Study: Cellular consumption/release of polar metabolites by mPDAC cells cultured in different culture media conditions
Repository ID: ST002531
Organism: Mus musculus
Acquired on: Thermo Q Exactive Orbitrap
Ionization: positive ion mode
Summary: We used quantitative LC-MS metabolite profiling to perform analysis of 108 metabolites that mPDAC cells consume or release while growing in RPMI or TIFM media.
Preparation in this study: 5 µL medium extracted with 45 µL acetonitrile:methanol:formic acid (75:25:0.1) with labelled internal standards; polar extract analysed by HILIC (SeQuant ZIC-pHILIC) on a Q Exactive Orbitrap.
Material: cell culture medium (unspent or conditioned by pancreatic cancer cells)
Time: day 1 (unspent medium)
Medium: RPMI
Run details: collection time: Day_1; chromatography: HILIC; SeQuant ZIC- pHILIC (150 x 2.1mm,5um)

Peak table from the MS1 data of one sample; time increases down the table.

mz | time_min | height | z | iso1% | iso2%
319.055 | 6.32 | 5.2e4 | - | - | -
220.134 | 6.34 | 1.1e5 | - | - | -
172.153 | 6.34 | 8.8e4 | - | - | -
136.043 | 6.36 | 1.7e5 | - | - | -
191.104 | 6.36 | 1.7e5 | - | - | -
246.207 | 6.36 | 4.5e4 | - | - | -
300.202 | 6.38 | 6.8e4 | - | - | -
277.200 | 6.40 | 2.5e5 | - | - | -
322.910 | 6.40 | 6.6e4 | - | - | -
156.139 | 6.40 | 5.5e4 | - | - | -
103.956 | 6.40 | 4.3e4 | - | - | -
213.154 | 6.42 | 2.5e5 | - | - | -
158.093 | 6.42 | 1.7e5 | - | - | -
148.118 | 6.42 | 1.2e5 | - | - | -
225.124 | 6.42 | 1.0e5 | - | - | -
208.128 | 6.44 | 1.1e5 | - | - | -
335.120 | 6.44 | 9.9e4 | - | - | -
167.101 | 6.44 | 9.4e4 | - | - | -
135.067 | 6.46 | 6.3e5 | - | - | -
150.067 | 6.46 | 2.5e5 | - | - | -
306.182 | 6.46 | 2.1e5 | - | - | -
162.076 | 6.48 | 5.1e5 | - | - | -
100.112 | 6.48 | 1.7e5 | - | - | -
290.122 | 6.48 | 1.6e5 | - | - | -
294.449 | 6.48 | 1.1e5 | - | - | -
174.088 | 6.48 | 9.6e4 | - | - | -
344.228 | 6.48 | 8.6e4 | - | - | -
199.181 | 6.50 | 4.2e5 | - | - | -
210.080 | 6.50 | 3.8e5 | - | - | -
166.090 | 6.50 | 2.6e5 | - | - | -
176.094 | 6.50 | 2.5e5 | - | - | -
123.056 | 6.50 | 1.6e5 | - | - | -
272.135 | 6.52 | 2.1e5 | - | - | -
514.313 | 6.52 | 1.8e5 | - | - | -
150.113 | 6.52 | 1.7e5 | - | - | -
314.117 | 6.52 | 1.6e5 | - | - | -
360.177 | 6.52 | 1.2e5 | - | - | -
232.140 | 6.54 | 3.1e5 | - | - | -
221.093 | 6.54 | 2.7e5 | - | - | -
130.087 | 6.54 | 2.4e5 | - | - | -
160.097 | 6.54 | 2.3e5 | - | - | -
290.270 | 6.54 | 1.8e5 | - | - | -
119.328 | 6.54 | 1.6e5 | - | - | -
245.196 | 6.54 | 1.5e5 | - | - | -
144.157 | 6.54 | 1.5e5 | - | - | -
97.533 | 6.54 | 1.3e5 | - | - | -
394.353 | 6.54 | 1.2e5 | - | - | -
469.437 | 6.56 | 5.9e5 | 1 | 35 | -
195.122 | 6.56 | 2.7e5 | - | - | -
168.139 | 6.56 | 2.4e5 | - | - | -
159.512 | 6.56 | 1.9e5 | - | - | -
350.418 | 6.56 | 1.8e5 | - | - | -
115.618 | 6.56 | 1.7e5 | - | - | -
85.199 | 6.56 | 1.5e5 | - | - | -
211.764 | 6.56 | 1.5e5 | - | - | -
86.420 | 6.56 | 1.4e5 | - | - | -
259.191 | 6.56 | 1.4e5 | - | - | -
74.215 | 6.56 | 1.3e5 | - | - | -
88.810 | 6.56 | 1.2e5 | - | - | -
93.018 | 6.56 | 1.2e5 | - | - | -
93.455 | 6.56 | 1.1e5 | - | - | -
85.197 | 6.56 | 1.0e5 | - | - | -
335.089 | 6.58 | 3.1e5 | - | - | -
263.197 | 6.58 | 2.9e5 | - | - | -
523.466 | 6.58 | 2.9e5 | - | - | -
213.094 | 6.58 | 2.5e5 | - | - | -
159.628 | 6.58 | 2.3e5 | - | - | -
469.808 | 6.58 | 2.0e5 | - | - | -
188.445 | 6.58 | 1.9e5 | - | - | -
384.581 | 6.58 | 1.7e5 | - | - | -
109.809 | 6.58 | 1.7e5 | - | - | -
158.611 | 6.58 | 1.6e5 | - | - | -
104.426 | 6.58 | 1.6e5 | - | - | -
325.179 | 6.58 | 1.5e5 | - | - | -
107.608 | 6.58 | 1.4e5 | - | - | -
546.308 | 6.58 | 1.4e5 | - | - | -
227.561 | 6.58 | 1.2e5 | - | - | -
237.907 | 6.58 | 1.1e5 | - | - | -
314.108 | 6.60 | 3.3e5 | - | - | -
668.191 | 6.60 | 3.1e5 | - | - | -
424.004 | 6.60 | 2.5e5 | - | - | -
350.413 | 6.60 | 2.5e5 | - | - | -
662.494 | 6.60 | 2.3e5 | - | - | -
256.782 | 6.60 | 2.1e5 | - | - | -
149.338 | 6.60 | 2.1e5 | - | - | -
753.793 | 6.60 | 2.0e5 | - | - | -
464.262 | 6.60 | 2.0e5 | - | - | -
586.856 | 6.60 | 1.9e5 | - | - | -
216.327 | 6.60 | 1.7e5 | - | - | -
264.962 | 6.60 | 1.7e5 | - | - | -
146.713 | 6.60 | 1.7e5 | - | - | -
72.081 | 6.60 | 1.6e5 | - | - | -
192.272 | 6.60 | 1.6e5 | - | - | -
85.261 | 6.60 | 1.6e5 | - | - | -
79.115 | 6.60 | 1.6e5 | - | - | -
130.864 | 6.60 | 1.6e5 | - | - | -
99.431 | 6.60 | 1.4e5 | - | - | -
206.242 | 6.60 | 1.3e5 | - | - | -
87.094 | 6.60 | 1.2e5 | - | - | -
75.486 | 6.60 | 1.2e5 | - | - | -
108.151 | 6.60 | 1.2e5 | - | - | -
97.533 | 6.60 | 1.1e5 | - | - | -
85.205 | 6.60 | 1.1e5 | - | - | -
81.562 | 6.60 | 1.1e5 | - | - | -
71.510 | 6.60 | 9.4e4 | - | - | -
826.718 | 6.62 | 2.4e5 | - | - | -
295.105 | 6.62 | 2.3e5 | - | - | -
143.082 | 6.62 | 2.2e5 | - | - | -
85.212 | 6.62 | 2.1e5 | - | - | -
168.776 | 6.62 | 2.0e5 | - | - | -
541.363 | 6.62 | 1.9e5 | - | - | -
444.271 | 6.62 | 1.9e5 | - | - | -
411.559 | 6.62 | 1.8e5 | - | - | -
98.801 | 6.62 | 1.8e5 | - | - | -
165.625 | 6.62 | 1.8e5 | - | - | -
92.482 | 6.62 | 1.8e5 | - | - | -
98.830 | 6.62 | 1.7e5 | - | - | -
201.665 | 6.62 | 1.7e5 | - | - | -
96.144 | 6.62 | 1.6e5 | - | - | -
88.801 | 6.62 | 1.5e5 | - | - | -
74.244 | 6.62 | 1.5e5 | - | - | -
824.702 | 6.62 | 1.5e5 | - | - | -
437.020 | 6.62 | 1.4e5 | - | - | -
586.863 | 6.62 | 1.4e5 | - | - | -
113.241 | 6.62 | 1.4e5 | - | - | -
74.852 | 6.62 | 1.3e5 | - | - | -
205.904 | 6.62 | 1.3e5 | - | - | -
85.215 | 6.62 | 1.3e5 | - | - | -
115.018 | 6.62 | 1.3e5 | - | - | -
903.623 | 6.62 | 1.2e5 | - | - | -
102.385 | 6.62 | 1.1e5 | - | - | -
73.610 | 6.62 | 1.0e5 | - | - | -
78.775 | 6.62 | 9.0e4 | - | - | -
120.102 | 6.64 | 4.9e5 | - | - | -
176.066 | 6.64 | 4.4e5 | - | - | -
425.302 | 6.64 | 4.0e5 | - | - | -
638.281 | 6.64 | 4.0e5 | - | - | -
332.186 | 6.64 | 2.8e5 | - | - | -
260.829 | 6.64 | 2.6e5 | - | - | -
276.091 | 6.64 | 2.2e5 | - | - | -
159.509 | 6.64 | 2.1e5 | - | - | -
250.891 | 6.64 | 2.0e5 | - | - | -
75.032 | 6.64 | 2.0e5 | - | - | -
238.181 | 6.64 | 1.8e5 | - | - | -
206.174 | 6.64 | 1.8e5 | - | - | -
329.142 | 6.64 | 1.7e5 | - | - | -
184.731 | 6.64 | 1.7e5 | - | - | -
232.648 | 6.64 | 1.6e5 | - | - | -
115.965 | 6.64 | 1.6e5 | - | - | -
320.608 | 6.64 | 1.5e5 | - | - | -
271.361 | 6.64 | 1.5e5 | - | - | -
74.245 | 6.64 | 1.5e5 | - | - | -
287.219 | 6.64 | 1.5e5 | - | - | -
94.785 | 6.64 | 1.4e5 | - | - | -
115.961 | 6.64 | 1.4e5 | - | - | -
98.833 | 6.64 | 1.3e5 | - | - | -
506.433 | 6.64 | 1.3e5 | - | - | -
74.227 | 6.64 | 1.3e5 | - | - | -
90.042 | 6.64 | 1.3e5 | - | - | -
74.230 | 6.64 | 1.2e5 | - | - | -
184.108 | 6.64 | 1.2e5 | - | - | -
74.233 | 6.64 | 1.0e5 | - | - | -
74.248 | 6.64 | 1.0e5 | - | - | -
72.699 | 6.64 | 9.7e4 | - | - | -
159.570 | 6.66 | 4.6e5 | - | - | -
344.194 | 6.66 | 3.6e5 | - | - | -
331.223 | 6.66 | 2.3e5 | - | - | -
294.445 | 6.66 | 2.1e5 | - | - | -
865.298 | 6.66 | 2.1e5 | - | - | -
523.457 | 6.66 | 2.1e5 | - | - | -
128.709 | 6.66 | 1.9e5 | - | - | -
200.165 | 6.66 | 1.9e5 | - | - | -
464.249 | 6.66 | 1.8e5 | - | - | -
117.451 | 6.66 | 1.3e5 | - | - | -
82.646 | 6.66 | 1.2e5 | - | - | -
89.217 | 6.66 | 1.2e5 | - | - | -
115.987 | 6.66 | 1.2e5 | - | - | -
85.209 | 6.66 | 1.1e5 | - | - | -
159.568 | 6.68 | 5.0e5 | - | - | -
311.033 | 6.68 | 5.0e5 | - | - | -
123.103 | 6.68 | 2.4e5 | - | - | -
168.069 | 6.68 | 1.6e5 | - | - | -
294.449 | 6.68 | 1.6e5 | - | - | -
250.888 | 6.68 | 1.5e5 | - | - | -
221.040 | 6.68 | 1.3e5 | - | - | -
85.221 | 6.68 | 1.2e5 | - | - | -
224.337 | 6.68 | 1.2e5 | - | - | -
272.080 | 6.70 | 5.0e5 | - | - | -
182.061 | 6.70 | 2.4e5 | - | - | -
662.513 | 6.70 | 2.3e5 | - | - | -
201.087 | 6.70 | 2.0e5 | - | - | -
197.555 | 6.70 | 1.7e5 | - | - | -
336.327 | 6.72 | 1.6e5 | - | - | -
134.118 | 6.72 | 1.2e5 | - | - | -
159.089 | 6.74 | 3.3e5 | - | - | -
377.050 | 6.74 | 2.6e5 | - | - | -
424.009 | 6.74 | 1.3e5 | - | - | -
423.998 | 6.74 | 1.2e5 | - | - | -
216.328 | 6.74 | 1.1e5 | - | - | -
411.562 | 6.74 | 1.0e5 | - | - | -
